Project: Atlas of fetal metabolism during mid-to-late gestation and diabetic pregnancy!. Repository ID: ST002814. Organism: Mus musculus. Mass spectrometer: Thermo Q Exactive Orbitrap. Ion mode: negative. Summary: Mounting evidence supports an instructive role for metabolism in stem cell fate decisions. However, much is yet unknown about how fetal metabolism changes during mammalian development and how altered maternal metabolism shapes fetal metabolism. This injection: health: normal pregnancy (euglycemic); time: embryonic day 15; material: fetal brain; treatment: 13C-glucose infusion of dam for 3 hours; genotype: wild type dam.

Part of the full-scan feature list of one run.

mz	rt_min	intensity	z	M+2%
100.9842	0.55	3.4e5	-	-
100.9841	1.12	3.4e5	-	-
834.5272	1.40	1.2e6	1	18
885.5470	1.40	9.2e5	1	22
883.5318	1.40	6.5e5	1	-
747.5160	1.40	5.3e5	1	26
810.5276	1.40	3.8e5	1	-
882.5263	1.40	3.1e5	-	-
857.5160	1.40	2.7e5	1	-
762.5067	1.45	5.6e5	1	-
485.2525	1.45	4.8e5	-	-
746.5112	1.45	4.1e5	-	-
653.2993	1.45	3.9e5	1	-
485.2809	1.50	9.1e7	1	6
547.2813	1.50	3.0e7	1	7
311.1679	1.50	4.9e6	1	4
325.1833	1.50	4.6e6	1	5
820.5688	1.50	3.3e6	1	15
818.5534	1.50	2.3e6	1	-
842.5532	1.50	1.6e6	1	-
339.1988	1.50	1.6e6	1	5
790.5217	1.50	1.6e6	1	-
327.2319	1.50	1.4e6	1	-
866.5530	1.50	8.3e5	1	-
868.5682	1.50	8.0e5	1	-
697.2896	1.50	6.8e5	1	-
870.5836	1.50	4.7e5	-	-
840.5374	1.50	4.5e5	1	-
816.5374	1.50	4.2e5	1	-
321.1730	1.50	3.2e5	-	-
255.1252	1.50	2.7e5	-	-
265.1473	1.50	2.7e5	-	-
470.2556	1.50	2.7e5	1	-
255.2322	1.55	6.1e7	1	1
283.2635	1.55	3.8e7	1	2
449.1487	1.55	6.9e6	1	4
792.5377	1.55	5.8e6	1	17
281.2480	1.55	2.2e6	1	-
297.1521	1.55	1.3e6	1	6
764.5054	1.55	1.2e6	1	-
447.1331	1.55	1.2e6	1	-
303.2322	1.55	1.1e6	1	-
357.3001	1.55	8.1e5	1	-
297.2426	1.55	6.3e5	1	-
846.5846	1.55	5.8e5	1	25
253.2166	1.55	5.1e5	1	70
241.2164	1.55	5.0e5	1	-
269.2481	1.55	3.9e5	1	-
279.2324	1.55	3.9e5	1	-
384.3112	1.55	2.9e5	-	-
227.1622	1.55	2.8e5	-	-
431.1376	1.55	2.8e5	1	-
88.0613	1.55	2.7e5	-	-
227.2008	1.59	5.2e7	1	1
766.5202	1.59	9.3e5	1	17
199.1692	1.59	9.2e5	1	-
269.2116	1.59	4.5e5	1	-
255.2764	1.59	3.8e5	1	-
239.0589	1.59	3.5e5	-	-
308.2950	1.59	3.1e5	1	-
280.1359	1.59	2.9e5	1	-
280.3869	1.59	2.8e5	-	-
213.1849	1.59	2.7e5	-	-
271.2272	1.59	2.6e5	-	-
280.2638	1.65	6.6e7	1	2
278.2482	1.65	8.1e6	1	5
205.1587	1.65	4.9e6	1	-
254.2482	1.65	4.4e6	1	2
282.2795	1.65	2.7e6	1	2
385.1773	1.65	1.6e6	1	7
171.1377	1.65	1.3e6	-	-
342.2638	1.65	8.1e5	1	-
355.1669	1.65	6.2e5	1	9
292.2275	1.65	5.4e5	1	-
324.2533	1.65	4.3e5	1	-
296.2585	1.65	3.5e5	1	-
226.2167	1.65	3.1e5	-	-
185.1535	1.65	2.7e5	-	-
227.1090	1.65	2.7e5	-	-
329.2686	1.65	2.6e5	1	-
157.1220	1.70	2.4e6	1	-
314.2693	1.70	1.5e6	1	-
312.2537	1.70	1.2e6	1	-
417.1543	1.70	6.4e5	1	-
310.2381	1.70	5.1e5	1	-
524.2766	1.70	3.8e5	1	-
280.2164	1.70	2.9e5	-	-
308.2224	1.70	2.7e5	-	-
143.1063	1.75	3.9e6	1	-
233.0757	1.75	1.8e6	2	-
584.3552	1.75	6.9e5	1	-
165.0395	1.75	4.8e5	-	-
582.3393	1.75	4.4e5	1	-
452.2769	1.75	3.9e5	1	-
480.3084	1.75	3.6e5	1	-
500.2765	1.75	2.7e5	1	-
556.3237	1.79	2.6e6	1	7
328.2484	1.79	7.0e5	1	-
148.9511	1.79	4.7e5	-	-
467.1588	1.79	4.3e5	1	-
